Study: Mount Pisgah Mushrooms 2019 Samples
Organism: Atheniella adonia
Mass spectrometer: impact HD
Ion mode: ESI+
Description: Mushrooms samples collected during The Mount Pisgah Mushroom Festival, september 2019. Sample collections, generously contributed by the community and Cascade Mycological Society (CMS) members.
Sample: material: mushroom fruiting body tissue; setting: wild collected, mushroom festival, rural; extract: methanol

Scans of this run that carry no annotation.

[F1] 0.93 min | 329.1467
peaks:
  84.049: 6
  86.066: 9
  88.007: 7
  99.017: 4
  109.038: 5
  115.061: 5
  116.042: 9
  120.054: 10
  128.045: 5
  130.039: 5
  136.037: 23
  144.054: 7
  158.070: 6
  159.998: 5
  164.049: 5
  175.097: 7
  178.102: 4
  186.104: 7
  193.066: 4
  196.073: 6
  206.008: 27
  207.014: 5
  252.018: 21
  253.022: 6
  264.107: 6
  327.135: 8
  327.180: 4
  329.146: 100

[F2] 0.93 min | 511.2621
peaks:
  144.055: 3
  146.036: 12
  159.069: 3
  188.050: 100
  189.053: 12
  205.078: 21
  206.080: 2

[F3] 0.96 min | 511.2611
peaks:
  144.056: 2
  146.036: 14
  159.068: 4
  170.037: 2
  188.050: 100
  189.054: 14
  205.078: 19
  206.081: 2
  285.117: 2

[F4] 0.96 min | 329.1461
peaks:
  70.030: 5
  84.050: 7
  86.066: 18
  95.026: 7
  110.043: 9
  113.007: 5
  116.042: 8
  120.056: 8
  128.045: 7
  129.074: 17
  136.037: 14
  156.054: 7
  179.006: 7
  186.102: 8
  197.074: 6
  203.047: 7
  206.009: 19
  207.011: 9
  213.103: 5
  214.102: 6
  217.102: 6
  223.115: 10
  250.089: 5
  310.121: 5
  311.137: 6
  327.130: 12
  327.177: 8
  329.144: 100

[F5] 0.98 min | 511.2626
peaks:
  144.056: 3
  146.036: 14
  147.038: 2
  159.069: 3
  188.050: 100
  189.054: 12
  205.078: 20
  206.081: 3
  285.117: 2

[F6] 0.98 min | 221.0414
peaks:
  80.017: 2
  81.027: 4
  91.023: 3
  103.023: 3
  107.032: 23
  107.057: 2
  108.039: 60
  109.043: 3
  120.053: 24
  121.057: 2
  131.023: 4
  138.036: 3
  146.045: 2
  158.046: 3
  159.056: 7
  168.033: 5
  169.042: 6
  170.050: 6
  185.062: 81
  186.069: 100
  187.072: 8
  221.041: 19

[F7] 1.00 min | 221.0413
peaks:
  79.020: 2
  81.038: 3
  93.039: 3
  103.026: 2
  107.032: 20
  108.040: 61
  109.044: 3
  120.054: 12
  131.023: 3
  143.035: 2
  158.037: 3
  159.057: 4
  160.062: 2
  168.036: 2
  169.043: 5
  170.048: 6
  185.062: 76
  186.069: 100
  187.072: 7
  221.041: 19

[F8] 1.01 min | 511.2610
peaks:
  144.056: 2
  146.037: 15
  159.069: 3
  188.050: 100
  189.054: 14
  205.078: 20
  206.082: 3

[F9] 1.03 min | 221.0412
peaks:
  79.022: 3
  81.026: 2
  91.025: 2
  103.025: 4
  105.041: 2
  107.031: 21
  107.056: 2
  108.040: 65
  109.044: 5
  120.053: 9
  146.046: 2
  159.056: 7
  160.063: 3
  169.041: 6
  170.046: 2
  185.062: 71
  186.069: 100
  187.072: 8
  221.041: 20

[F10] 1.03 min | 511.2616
peaks:
  144.057: 3
  146.036: 13
  159.068: 4
  188.050: 100
  189.054: 12
  205.078: 17
  206.080: 3
  285.119: 3
  299.096: 2

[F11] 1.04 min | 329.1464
peaks:
  70.031: 15
  84.048: 7
  86.066: 11
  110.043: 11
  114.026: 6
  116.041: 11
  120.053: 11
  121.040: 7
  127.009: 7
  128.042: 7
  136.038: 14
  137.036: 7
  138.027: 7
  139.064: 6
  144.057: 10
  155.060: 8
  156.051: 6
  159.055: 7
  171.088: 6
  177.034: 9
  178.986: 6
  187.006: 6
  187.090: 6
  198.056: 6
  206.011: 8
  327.130: 11
  327.183: 8
  329.146: 100

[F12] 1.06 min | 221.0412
peaks:
  67.022: 2
  77.006: 3
  79.021: 2
  80.017: 3
  81.023: 3
  103.025: 4
  107.032: 22
  107.056: 4
  108.039: 60
  113.030: 3
  117.041: 3
  120.052: 3
  131.023: 4
  146.044: 2
  159.058: 6
  160.064: 2
  169.039: 4
  170.049: 6
  185.061: 69
  186.069: 100
  187.072: 8
  221.040: 17

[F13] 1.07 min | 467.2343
peaks:
  144.056: 2
  146.035: 18
  147.039: 3
  159.068: 5
  188.050: 100
  189.054: 13
  205.078: 14
  206.081: 3

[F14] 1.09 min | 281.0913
peaks:
  79.020: 8
  81.037: 12
  83.017: 6
  91.024: 9
  93.039: 6
  103.025: 16
  105.007: 6
  105.042: 8
  107.021: 10
  119.058: 9
  120.054: 100
  121.056: 12
  130.040: 18
  131.058: 8
  132.057: 7
  133.073: 7
  136.037: 63
  137.036: 12
  149.073: 7
  157.040: 6
  161.074: 7
  162.018: 29
  166.064: 19
  172.053: 12
  175.066: 21
  182.040: 7
  200.052: 17
  237.092: 6

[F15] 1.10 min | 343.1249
peaks:
  70.032: 7
  86.065: 7
  91.023: 11
  93.038: 6
  110.043: 20
  116.042: 10
  118.061: 8
  120.027: 6
  129.079: 6
  130.976: 11
  136.048: 38
  140.043: 7
  151.056: 7
  162.032: 7
  165.000: 6
  167.003: 6
  169.082: 6
  173.994: 6
  177.068: 6
  191.052: 8
  197.028: 6
  221.063: 6
  223.051: 6
  233.051: 6
  263.077: 7
  281.121: 7
  341.150: 7
  343.126: 100

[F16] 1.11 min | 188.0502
peaks:
  84.049: 3
  84.994: 2
  89.007: 11
  91.023: 23
  95.019: 2
  103.027: 2
  105.014: 3
  115.026: 40
  116.023: 14
  117.030: 14
  118.038: 100
  119.043: 12
  127.026: 3
  128.025: 4
  129.039: 2
  131.061: 3
  142.040: 26
  143.048: 82
  144.020: 33
  144.056: 23
  145.043: 3
  145.054: 3
  146.035: 21
  147.034: 3
  155.039: 6
  162.032: 59
  163.035: 4
  170.038: 8

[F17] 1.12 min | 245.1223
peaks:
  79.021: 9
  81.038: 35
  82.041: 7
  83.017: 14
  84.019: 7
  84.049: 6
  84.997: 100
  86.000: 8
  86.063: 5
  91.023: 10
  97.036: 6
  99.013: 7
  99.051: 5
  105.040: 10
  107.020: 8
  107.057: 5
  111.015: 11
  117.043: 6
  119.059: 5
  131.057: 6
  144.077: 5
  145.077: 6
  149.072: 4
  153.031: 5
  156.078: 4
  181.061: 4
  184.088: 8
  185.060: 10

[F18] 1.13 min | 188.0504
peaks:
  81.039: 4
  89.007: 9
  91.023: 18
  107.021: 4
  107.057: 3
  114.026: 3
  115.027: 26
  116.022: 46
  117.029: 15
  118.037: 55
  119.044: 5
  123.056: 4
  134.036: 3
  141.042: 3
  142.040: 18
  142.975: 3
  143.014: 4
  143.049: 32
  144.020: 49
  144.055: 12
  145.054: 3
  146.035: 12
  155.038: 6
  159.054: 4
  162.033: 100
  163.035: 7
  170.039: 10
  172.018: 4

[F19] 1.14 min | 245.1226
peaks:
  67.020: 4
  77.008: 3
  79.023: 8
  81.038: 36
  82.042: 4
  83.017: 11
  84.049: 9
  84.997: 100
  85.999: 4
  86.065: 3
  91.024: 4
  99.051: 5
  107.019: 9
  107.057: 4
  115.030: 3
  117.042: 4
  119.059: 5
  120.053: 4
  131.059: 6
  144.079: 5
  145.077: 6
  147.055: 4
  149.071: 6
  156.056: 5
  163.087: 4
  184.089: 7
  185.061: 5
  187.078: 4

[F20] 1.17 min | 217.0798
peaks:
  117.042: 4
  130.039: 4
  137.033: 5
  143.048: 11
  144.056: 100
  145.059: 11
  158.061: 2

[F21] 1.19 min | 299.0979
peaks:
  81.000: 10
  86.067: 10
  105.029: 8
  107.022: 9
  109.001: 9
  110.043: 21
  129.074: 13
  133.041: 17
  136.037: 56
  137.031: 8
  143.012: 8
  144.057: 12
  151.017: 32
  156.994: 7
  161.038: 7
  162.038: 9
  162.999: 10
  164.073: 12
  165.073: 14
  174.035: 8
  179.048: 23
  191.008: 8
  195.017: 9
  208.078: 15
  237.097: 9
  253.060: 8
  281.086: 9
  299.098: 100

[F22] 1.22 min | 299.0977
peaks:
  95.019: 5
  109.000: 14
  110.036: 6
  116.042: 8
  119.020: 6
  136.038: 49
  137.001: 6
  137.036: 7
  143.012: 6
  145.037: 6
  151.015: 16
  152.019: 5
  161.036: 7
  164.070: 7
  165.014: 9
  165.073: 8
  168.995: 8
  169.031: 5
  175.096: 6
  179.014: 5
  179.051: 10
  183.094: 5
  195.012: 5
  209.017: 7
  217.089: 7
  237.098: 9
  297.124: 7
  299.097: 100

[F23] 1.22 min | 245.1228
peaks:
  79.022: 20
  81.037: 48
  83.017: 22
  84.049: 6
  84.997: 100
  85.035: 5
  86.064: 10
  91.023: 7
  95.020: 7
  99.050: 15
  101.029: 4
  105.039: 6
  107.020: 7
  107.056: 5
  111.015: 6
  117.043: 7
  125.033: 6
  131.060: 11
  133.041: 5
  144.056: 8
  144.077: 10
  145.078: 13
  149.071: 10
  154.042: 5
  163.088: 5
  169.000: 4
  184.093: 6
  185.058: 10

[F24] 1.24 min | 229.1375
peaks:
  70.031: 42
  72.047: 19
  73.051: 2
  81.037: 5
  84.048: 3
  84.996: 2
  86.065: 42
  91.024: 6
  105.013: 2
  110.042: 3
  115.025: 2
  116.043: 100
  117.045: 5
  127.006: 3
  129.048: 2
  138.041: 2
  154.062: 3
  184.077: 2
  187.004: 2
  196.087: 13
  229.135: 3

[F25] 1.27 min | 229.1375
peaks:
  70.031: 37
  71.034: 3
  72.047: 22
  77.006: 2
  79.022: 3
  84.048: 2
  86.065: 46
  87.069: 3
  93.039: 3
  105.041: 2
  107.020: 5
  116.043: 100
  117.045: 7
  121.038: 4
  127.009: 3
  140.048: 3
  140.118: 2
  149.074: 2
  153.030: 2
  154.061: 2
  155.036: 2
  196.091: 10
  210.145: 2

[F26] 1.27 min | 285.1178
peaks:
  70.033: 12
  79.022: 10
  84.050: 10
  98.030: 7
  103.024: 7
  107.022: 11
  109.036: 7
  110.043: 11
  116.042: 12
  120.053: 7
  123.017: 7
  133.042: 8
  135.056: 12
  142.103: 8
  148.967: 7
  155.046: 8
  157.080: 13
  161.039: 7
  168.995: 7
  179.046: 9
  182.133: 30
  183.044: 9
  187.006: 11
  199.013: 7
  207.030: 7
  223.113: 17
  283.104: 10
  285.117: 100

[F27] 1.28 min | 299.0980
peaks:
  70.032: 12
  86.065: 13
  91.022: 7
  105.042: 11
  109.001: 9
  110.042: 11
  111.017: 7
  116.040: 10
  120.053: 7
  124.049: 7
  136.034: 11
  144.061: 9
  151.014: 21
  161.030: 10
  165.002: 8
  166.062: 10
  168.997: 11
  172.990: 8
  173.027: 9
  179.049: 17
  183.014: 8
  185.034: 7
  187.008: 11
  237.088: 7
  239.080: 7
  281.088: 7
  283.070: 7
  299.097: 100

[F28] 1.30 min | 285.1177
peaks:
  84.013: 7
  84.050: 7
  91.024: 7
  105.040: 9
  117.045: 6
  119.024: 7
  130.066: 7
  131.061: 12
  135.055: 7
  136.037: 9
  140.999: 8
  145.079: 7
  149.008: 6
  149.042: 7
  150.979: 6
  152.034: 7
  154.981: 6
  168.994: 7
  172.993: 7
  173.075: 8
  179.049: 15
  182.133: 20
  192.994: 6
  207.049: 6
  223.113: 9
  253.062: 6
  283.100: 10
  285.118: 100

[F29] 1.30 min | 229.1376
peaks:
  67.014: 2
  70.031: 28
  71.036: 3
  72.048: 24
  82.039: 3
  84.047: 2
  84.925: 3
  86.028: 3
  86.065: 36
  87.067: 2
  91.024: 4
  105.040: 7
  107.019: 2
  115.029: 4
  116.043: 100
  117.046: 3
  124.995: 3
  127.006: 4
  135.052: 3
  140.041: 3
  147.022: 3
  164.999: 2
  185.049: 2
  186.112: 2
  187.007: 3
  196.091: 5

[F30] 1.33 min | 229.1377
peaks:
  70.032: 39
  72.047: 37
  79.022: 3
  81.008: 3
  81.038: 5
  86.065: 50
  87.067: 5
  91.024: 5
  93.043: 3
  95.027: 2
  105.041: 4
  107.020: 6
  107.056: 3
  109.036: 3
  116.043: 100
  117.044: 6
  119.056: 5
  120.053: 3
  127.006: 8
  130.040: 3
  133.078: 3
  135.057: 3
  151.054: 3
  159.059: 3
  168.044: 3
  196.093: 3
  198.056: 3
  229.134: 3

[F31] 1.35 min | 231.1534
peaks:
  70.031: 46
  72.047: 95
  81.037: 6
  82.042: 4
  84.049: 6
  84.998: 7
  86.065: 38
  91.023: 8
  95.016: 9
  105.010: 5
  105.040: 9
  109.036: 7
  110.044: 4
  111.017: 4
  116.043: 100
  117.045: 9
  121.078: 4
  123.984: 4
  125.034: 5
  127.004: 9
  128.035: 5
  129.045: 4
  130.047: 5
  132.076: 7
  133.041: 7
  151.051: 9
  158.073: 7
  203.002: 4

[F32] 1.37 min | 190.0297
peaks:
  89.008: 6
  116.022: 27
  144.020: 56
  145.024: 5
  162.032: 100
  163.036: 7

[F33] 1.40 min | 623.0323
peaks:
  289.930: 4
  331.944: 7
  351.951: 7
  359.091: 6
  393.964: 23
  413.969: 10
  415.965: 9
  455.983: 14
  457.979: 4
  475.988: 15
  477.985: 31
  540.004: 79
  541.007: 9
  558.013: 24
  623.032: 100

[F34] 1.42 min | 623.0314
peaks:
  331.943: 8
  351.950: 6
  359.092: 6
  373.952: 5
  393.963: 18
  413.969: 9
  415.966: 9
  455.982: 11
  457.981: 6
  475.988: 16
  477.985: 31
  540.004: 83
  541.005: 10
  558.015: 24
  623.032: 100

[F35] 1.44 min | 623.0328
peaks:
  269.924: 4
  289.928: 4
  290.913: 5
  331.945: 8
  351.952: 5
  393.963: 15
  413.971: 8
  415.966: 10
  455.983: 14
  457.976: 5
  475.989: 16
  477.986: 28
  540.005: 79
  541.007: 9
  558.014: 24
  623.031: 100

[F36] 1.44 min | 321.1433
peaks:
  81.001: 16
  81.038: 24
  85.032: 20
  91.023: 16
  93.037: 11
  95.019: 41
  103.023: 9
  107.021: 24
  109.037: 37
  110.042: 15
  111.016: 10
  113.032: 47
  117.042: 11
  119.021: 14
  121.039: 10
  135.055: 9
  136.036: 14
  137.035: 100
  143.059: 16
  155.047: 46
  157.077: 14
  161.072: 25
  163.053: 12
  189.069: 12
  203.086: 30
  207.085: 20
  221.100: 13
  267.110: 10

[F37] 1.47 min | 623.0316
peaks:
  289.930: 6
  329.145: 4
  331.944: 11
  351.950: 6
  393.962: 16
  413.970: 8
  415.966: 13
  455.982: 17
  457.979: 6
  475.990: 19
  477.985: 29
  540.003: 87
  541.009: 10
  558.014: 27
  623.033: 100

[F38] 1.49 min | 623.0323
peaks:
  289.931: 4
  331.944: 8
  351.951: 7
  393.962: 16
  413.972: 11
  415.968: 8
  455.984: 14
  457.976: 4
  475.990: 15
  477.985: 27
  540.004: 71
  541.005: 8
  558.014: 23
  623.032: 100

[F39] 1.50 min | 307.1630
peaks:
  81.038: 54
  82.041: 9
  91.023: 16
  93.039: 12
  95.020: 25
  99.051: 31
  105.042: 13
  107.018: 12
  107.057: 8
  109.036: 38
  111.017: 7
  117.043: 10
  119.023: 13
  119.058: 9
  120.055: 10
  121.036: 10
  123.016: 12
  137.034: 79
  147.057: 10
  147.092: 12
  155.046: 30
  161.037: 8
  161.072: 8
  164.071: 100
  165.072: 10
  167.046: 8
  193.102: 18
  235.118: 9

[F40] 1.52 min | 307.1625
peaks:
  79.021: 22
  81.038: 67
  84.013: 13
  91.023: 27
  93.039: 15
  95.019: 32
  99.051: 21
  105.016: 10
  105.043: 20
  107.020: 18
  107.057: 9
  109.036: 55
  110.043: 13
  116.045: 9
  119.021: 28
  119.057: 11
  121.036: 9
  123.054: 9
  129.043: 15
  133.040: 14
  137.034: 100
  149.071: 21
  155.047: 33
  164.071: 85
  165.032: 10
  175.091: 16
  189.106: 11
  305.142: 11

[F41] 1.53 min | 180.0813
peaks:
  77.006: 4
  91.025: 14
  93.040: 7
  97.940: 3
  103.025: 46
  105.014: 2
  118.037: 3
  119.063: 2
  120.054: 100
  121.039: 7
  121.058: 5
  136.051: 4

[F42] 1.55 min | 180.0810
peaks:
  77.006: 3
  91.024: 11
  93.040: 6
  95.019: 4
  103.025: 59
  104.028: 5
  105.016: 3
  118.038: 4
  119.023: 3
  120.053: 100
  121.037: 4
  121.057: 6

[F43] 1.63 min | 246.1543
peaks:
  79.021: 4
  81.039: 14
  83.017: 6
  84.014: 4
  84.050: 4
  84.997: 100
  86.000: 6
  91.024: 7
  93.039: 3
  97.036: 3
  105.040: 3
  107.020: 4
  117.043: 4
  121.039: 3
  121.070: 3
  123.054: 4
  129.048: 4
  130.023: 12
  131.061: 4
  135.055: 4
  142.026: 6
  144.078: 9
  149.073: 4
  155.016: 3
  156.078: 3
  163.092: 4
  185.062: 6
  187.078: 6

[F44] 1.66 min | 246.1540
peaks:
  81.037: 16
  83.017: 10
  84.014: 10
  84.049: 4
  84.997: 100
  86.003: 5
  86.065: 6
  91.023: 4
  98.947: 4
  99.050: 5
  107.055: 5
  109.039: 3
  114.028: 5
  115.027: 5
  116.034: 3
  121.036: 5
  129.045: 4
  130.024: 14
  131.055: 5
  137.036: 3
  143.030: 4
  144.077: 6
  145.078: 4
  149.073: 5
  152.087: 4
  160.050: 6
  187.077: 10
  198.090: 6

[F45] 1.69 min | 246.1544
peaks:
  79.023: 6
  81.038: 18
  83.016: 4
  84.013: 12
  84.048: 4
  84.997: 100
  86.064: 4
  91.022: 7
  95.057: 4
  99.050: 4
  105.015: 5
  105.042: 4
  107.022: 9
  107.058: 3
  111.017: 5
  114.027: 5
  121.040: 5
  121.073: 5
  129.047: 4
  130.027: 14
  131.059: 6
  142.025: 9
  144.079: 6
  145.077: 5
  149.072: 5
  187.075: 6
  198.094: 9
  246.156: 6

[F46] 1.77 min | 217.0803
peaks:
  73.990: 2
  111.054: 2
  128.024: 3
  130.041: 2
  143.048: 11
  144.056: 100
  145.059: 11
  146.037: 3
  155.038: 6
  200.109: 2

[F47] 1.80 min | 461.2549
peaks:
  86.063: 4
  115.060: 8
  116.042: 9
  120.054: 3
  130.068: 3
  144.060: 3
  158.069: 31
  159.056: 5
  159.074: 3
  175.097: 21
  176.101: 5
  213.029: 4
  214.091: 4
  215.089: 6
  228.100: 5
  233.104: 5
  239.075: 5
  252.117: 6
  268.138: 5
  270.130: 9
  287.159: 7
  296.148: 5
  313.177: 6
  327.191: 7
  328.190: 4
  443.240: 13
  459.242: 3
  461.255: 100

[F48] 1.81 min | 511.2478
peaks:
  136.046: 2
  185.077: 5
  221.095: 5
  223.113: 27
  224.117: 4
  225.094: 4
  265.090: 11
  267.106: 100
  268.110: 17
  269.118: 3
  281.085: 4
  297.051: 3
  309.157: 3
  311.135: 2
  313.151: 3
  472.240: 2

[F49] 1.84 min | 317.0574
peaks:
  91.023: 39
  96.981: 26
  103.026: 26
  105.041: 22
  110.980: 20
  115.028: 29
  120.984: 23
  121.040: 16
  131.022: 17
  133.040: 21
  135.000: 70
  136.007: 17
  136.981: 23
  137.989: 33
  147.016: 24
  151.970: 17
  152.976: 26
  161.035: 34
  162.999: 30
  165.986: 21
  178.041: 19
  178.996: 83
  180.003: 100
  181.009: 28
  209.009: 47
  210.016: 82
  225.006: 26
  299.045: 26

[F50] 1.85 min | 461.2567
peaks:
  71.016: 3
  99.016: 4
  112.058: 8
  115.060: 4
  116.044: 8
  130.068: 2
  158.069: 22
  175.097: 28
  179.050: 3
  182.096: 2
  187.089: 4
  195.098: 3
  211.082: 3
  215.089: 5
  217.024: 4
  227.120: 3
  228.105: 6
  233.101: 5
  239.077: 4
  252.118: 3
  267.102: 7
  270.133: 7
  287.159: 5
  313.177: 3
  327.191: 4
  443.243: 9
  444.244: 3
  461.255: 100

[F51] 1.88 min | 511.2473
peaks:
  179.049: 2
  221.095: 3
  223.113: 18
  224.115: 3
  265.089: 7
  267.106: 100
  268.111: 13
  269.114: 6
  281.082: 2
  297.053: 4
  309.155: 2
